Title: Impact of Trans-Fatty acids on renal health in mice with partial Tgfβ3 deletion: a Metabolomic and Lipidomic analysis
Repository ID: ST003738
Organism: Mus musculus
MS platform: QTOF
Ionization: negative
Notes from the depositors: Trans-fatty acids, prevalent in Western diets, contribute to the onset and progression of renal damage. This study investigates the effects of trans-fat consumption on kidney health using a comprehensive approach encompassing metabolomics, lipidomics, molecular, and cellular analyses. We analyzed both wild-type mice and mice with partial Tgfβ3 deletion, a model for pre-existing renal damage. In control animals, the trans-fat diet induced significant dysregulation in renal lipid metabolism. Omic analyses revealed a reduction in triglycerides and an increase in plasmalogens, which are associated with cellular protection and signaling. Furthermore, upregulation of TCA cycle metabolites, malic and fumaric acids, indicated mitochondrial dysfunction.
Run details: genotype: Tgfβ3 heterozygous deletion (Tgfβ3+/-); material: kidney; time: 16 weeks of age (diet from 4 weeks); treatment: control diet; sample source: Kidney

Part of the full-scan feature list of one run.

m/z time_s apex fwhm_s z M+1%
599.501 807 5.0e3 12 1 43
664.448 807 3.8e3 11 1 37
844.532 813 4.2e3 19 1 51
127.870 813 4.1e3 246 - -
776.545 815 4.5e4 19 1 43
761.580 816 3.9e3 10 - -
902.113 818 4.2e3 159 1 77
762.510 822 3.2e5 12 1 42
830.495 822 1.9e4 12 1 51
834.564 822 1.4e4 26 1 52
1044.932 822 1.4e4 333 - -
898.482 822 5.9e3 13 1 48
902.530 822 4.6e3 20 - -
809.522 823 7.2e3 18 1 52
1027.508 823 4.0e3 19 1 64
918.548 824 4.4e4 16 1 50
986.534 824 1.0e4 16 1 54
840.531 824 4.3e3 22 1 53
850.564 825 7.8e5 20 1 53
714.508 828 4.3e4 15 1 39
883.533 829 7.6e3 35 1 58
165.041 831 5.2e3 211 - -
874.483 832 7.0e3 21 1 48
738.510 833 4.8e5 16 1 42
884.436 833 4.7e3 17 1 42
883.430 833 4.3e3 17 - -
802.563 834 2.8e5 31 1 43
859.534 834 5.4e3 23 1 58
806.495 835 2.5e4 22 1 47
980.937 835 4.4e3 439 - -
745.502 836 5.1e3 37 - -
870.547 837 1.4e4 34 - -
804.567 838 2.9e4 32 1 19
92.995 839 3.7e3 116 - -
826.563 840 4.8e5 27 1 45
894.547 842 2.3e4 29 1 53
962.534 842 5.6e3 28 1 57
149.008 846 7.9e3 313 - -
838.499 846 5.2e3 16 1 53
938.533 846 3.9e3 36 - -
